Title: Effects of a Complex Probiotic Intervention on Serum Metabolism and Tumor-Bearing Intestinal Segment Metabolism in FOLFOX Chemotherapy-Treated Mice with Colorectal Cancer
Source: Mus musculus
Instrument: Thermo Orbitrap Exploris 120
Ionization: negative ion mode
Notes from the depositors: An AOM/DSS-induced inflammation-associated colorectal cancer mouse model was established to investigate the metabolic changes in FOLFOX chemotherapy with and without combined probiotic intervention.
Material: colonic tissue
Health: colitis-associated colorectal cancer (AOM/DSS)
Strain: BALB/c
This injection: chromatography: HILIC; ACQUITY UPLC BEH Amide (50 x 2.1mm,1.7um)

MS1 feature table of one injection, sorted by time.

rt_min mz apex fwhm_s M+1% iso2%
3.55 282.120 2.2e5 3 - -
3.55 187.060 1.9e5 3 - -
3.55 146.059 1.8e5 3 - -
3.55 229.043 1.7e5 3 - -
3.56 102.056 9.6e5 3 - -
3.56 142.998 2.7e5 6 - -
3.56 518.094 2.6e5 4 - -
3.56 278.051 2.4e5 6 - -
3.56 436.091 2.2e5 3 - -
3.56 540.075 1.7e5 4 - -
3.56 354.088 1.7e5 3 - -
3.56 600.097 1.6e5 3 - -
3.56 458.073 1.5e5 3 - -
3.57 231.059 1.7e6 4 7 -
3.57 299.096 1.3e6 4 9 -
3.57 186.038 1.1e6 7 7 -
3.57 258.070 1.1e6 4 7 -
3.57 432.046 3.5e5 7 - -
3.57 350.043 2.8e5 7 - -
3.57 144.027 2.8e5 5 - -
3.57 290.022 2.5e5 5 - -
3.57 285.081 2.5e5 4 - -
3.57 463.102 2.4e5 4 - -
3.57 372.025 2.2e5 7 - -
3.57 514.049 2.2e5 7 - -
3.57 296.061 2.1e5 5 - -
3.57 381.099 2.0e5 3 - -
3.57 108.093 1.9e5 3 - -
3.57 545.104 1.8e5 4 - -
3.57 454.028 1.8e5 7 - -
3.57 268.040 1.6e5 7 - -
3.57 208.019 1.6e5 5 - -
3.59 216.023 1.6e6 6 - -
3.59 213.048 6.7e5 7 - -
3.59 245.113 5.0e5 3 - -
3.59 259.104 3.1e5 3 - -
3.59 235.030 3.0e5 7 - -
3.59 377.054 2.8e5 7 - -
3.59 317.033 2.4e5 7 - -
3.59 295.051 2.4e5 7 - -
3.59 399.036 2.1e5 7 - -
3.59 153.027 1.8e5 5 - -
3.59 245.088 1.8e5 3 - -
3.60 218.066 4.7e5 3 - -
3.60 211.083 4.1e5 4 - -
3.60 487.177 2.9e5 5 - -
3.60 459.057 2.5e5 7 - -
3.61 445.129 1.0e6 7 16 -
3.61 188.067 5.8e5 3 - -
3.61 197.033 3.7e5 3 - -
3.61 282.028 3.5e5 5 - -
3.61 145.050 2.8e5 3 - -
3.61 152.002 1.6e5 3 - -
3.62 245.075 2.2e5 6 - -
3.63 231.098 4.3e5 3 - -
3.64 77.054 8.5e5 3 - -
3.64 254.014 7.9e5 12 7 -
3.64 120.038 2.7e5 3 - -
3.64 102.027 2.6e5 5 - -
3.64 262.954 2.6e5 15 - -
3.65 131.034 1.1e6 3 - -
3.65 495.168 1.0e6 4 21 -
3.65 404.103 2.8e5 4 - -
3.65 221.003 2.0e5 3 - -
3.65 278.012 1.8e5 3 - -
3.65 365.030 1.6e5 6 - -
3.67 73.029 1.5e6 5 - -
3.67 359.118 1.1e6 3 - -
3.67 217.029 6.0e5 3 - -
3.67 99.008 4.7e5 5 - -
3.67 76.039 3.6e5 3 - -
3.67 283.028 3.6e5 3 - -
3.67 383.113 2.5e5 4 - -
3.67 120.029 2.2e5 3 - -
3.67 324.050 2.2e5 4 - -
3.67 483.133 2.2e5 3 - -
3.67 321.079 2.1e5 3 - -
3.67 369.097 1.9e5 6 - -
3.68 215.032 1.7e6 3 - -
3.68 367.104 1.6e6 3 - -
3.68 267.071 1.4e6 3 12 -
3.68 195.050 1.1e6 5 6 -
3.68 298.113 9.2e5 3 15 -
3.68 113.035 5.8e5 5 - -
3.68 562.124 5.3e5 3 - -
3.68 366.107 4.7e5 3 - -
3.68 399.003 4.2e5 3 - -
3.68 225.061 4.0e5 3 - -
3.68 496.095 3.0e5 3 - -
3.68 362.084 2.7e5 3 - -
3.68 481.006 2.4e5 2 - -
3.68 504.081 2.2e5 4 - -
3.68 586.085 2.2e5 2 - -
3.68 502.103 2.2e5 3 - -
3.68 159.029 1.8e5 4 - -
3.68 135.029 1.7e5 8 - -
3.69 480.121 1.6e6 4 16 -
3.69 154.062 9.2e5 5 - -
3.69 753.280 6.1e5 3 - -
3.69 200.032 4.8e5 4 - -
3.69 414.092 4.7e5 4 - -
3.69 402.163 4.3e5 3 - -
3.69 420.100 4.1e5 3 - -
3.69 388.147 3.5e5 3 - -
3.69 173.092 2.9e5 3 - -
3.69 240.036 1.8e5 3 - -
3.69 484.165 1.8e5 3 - -
3.69 821.204 1.5e5 3 - -
3.69 507.203 1.5e5 3 - -
3.70 253.008 1.9e6 4 - -
3.70 655.220 1.9e6 3 23 -
3.70 319.090 1.4e6 4 - -
3.70 171.006 1.3e6 4 - -
3.70 428.107 1.2e6 3 - -
3.70 830.319 9.1e5 3 - -
3.70 595.199 7.8e5 3 - -
3.70 657.198 7.1e5 3 43 -
3.70 912.322 5.3e5 3 - -
3.70 737.223 4.9e5 3 - -
3.70 318.095 4.8e5 3 - -
3.70 739.200 3.8e5 3 45 -
3.70 400.097 3.6e5 3 - -
3.70 576.192 3.5e5 3 - -
3.70 677.202 3.3e5 3 26 -
3.70 338.097 3.3e5 3 - -
3.70 361.136 3.2e5 3 - -
3.70 367.170 3.1e5 3 - -
3.70 197.021 3.0e5 3 - -
3.70 597.178 3.0e5 3 - -
3.70 852.300 2.8e5 3 - -
3.70 279.024 2.5e5 3 - -
3.70 679.180 2.3e5 3 - -
3.70 247.129 2.3e5 3 - -
3.70 671.194 2.1e5 3 - -
3.70 192.988 1.8e5 3 - -
3.70 354.071 1.7e5 3 - -
3.70 659.265 1.6e5 3 - -
3.71 187.108 1.3e6 3 - -
3.71 302.100 9.0e5 4 - -
3.71 253.049 7.5e5 4 - -
3.71 431.190 4.6e5 3 - -
3.71 131.082 4.6e5 3 - -
3.71 211.996 3.7e5 3 - -
3.71 317.001 2.9e5 3 - -
3.71 458.126 1.7e5 3 - -
3.71 436.074 1.5e5 3 - -
3.72 324.092 1.6e6 4 12 -
3.72 146.965 8.0e5 3 - -
3.72 130.050 4.6e5 4 - -
3.72 180.054 4.3e5 3 - -
3.72 114.019 4.1e5 5 - -
3.72 431.142 3.6e5 3 - -
3.72 228.063 3.4e5 4 - -
3.72 210.053 3.1e5 3 - -
3.72 345.094 1.8e5 3 - -
3.73 296.050 8.9e5 5 - -
3.73 409.161 8.4e5 3 - -
3.73 275.087 4.6e5 3 - -
3.73 156.030 2.7e5 3 - -
3.73 205.071 2.7e5 3 - -
3.73 378.053 2.4e5 5 - -
3.73 125.899 2.1e5 79 - -
3.73 85.029 1.8e5 4 - -
3.73 275.098 1.7e5 3 - -
3.73 259.018 1.7e5 5 - -
3.74 471.149 1.5e6 3 - -
3.74 217.046 1.1e6 3 - -
3.74 562.090 6.7e5 2 - -
3.74 299.025 6.6e5 4 - -
3.74 231.061 6.4e5 4 - -
3.74 640.184 5.9e5 3 - -
3.74 257.077 4.5e5 3 - -
3.74 380.058 3.2e5 3 - -
3.74 296.062 2.8e5 3 - -
3.74 181.985 2.3e5 3 - -
3.74 239.033 2.2e5 3 - -
3.74 152.995 1.9e5 6 - -
3.74 457.134 1.5e5 3 - -
3.75 151.056 1.9e6 3 - -
3.75 405.064 1.7e6 3 14 -
3.75 134.049 1.6e6 3 - -
3.75 620.119 1.3e6 3 - -
3.75 327.107 1.3e6 3 - -
3.75 331.054 1.2e6 3 - -
3.75 191.019 1.2e6 5 8 -
3.75 107.066 1.1e6 3 - -
3.75 552.117 1.1e6 3 19 -
3.75 574.099 1.1e6 3 18 -
3.75 399.056 9.0e5 3 20 -
3.75 558.131 8.6e5 3 - -
3.75 580.113 7.5e5 3 - -
3.75 135.980 7.3e5 3 - -
3.75 361.100 7.1e5 3 - -
3.75 243.061 6.6e5 3 - -
3.75 411.078 6.1e5 3 - -
3.75 293.098 5.0e5 3 - -
3.75 568.091 5.0e5 3 - -
3.75 626.133 5.0e5 3 - -
3.75 230.066 4.8e5 4 - -
3.75 147.042 4.8e5 3 - -
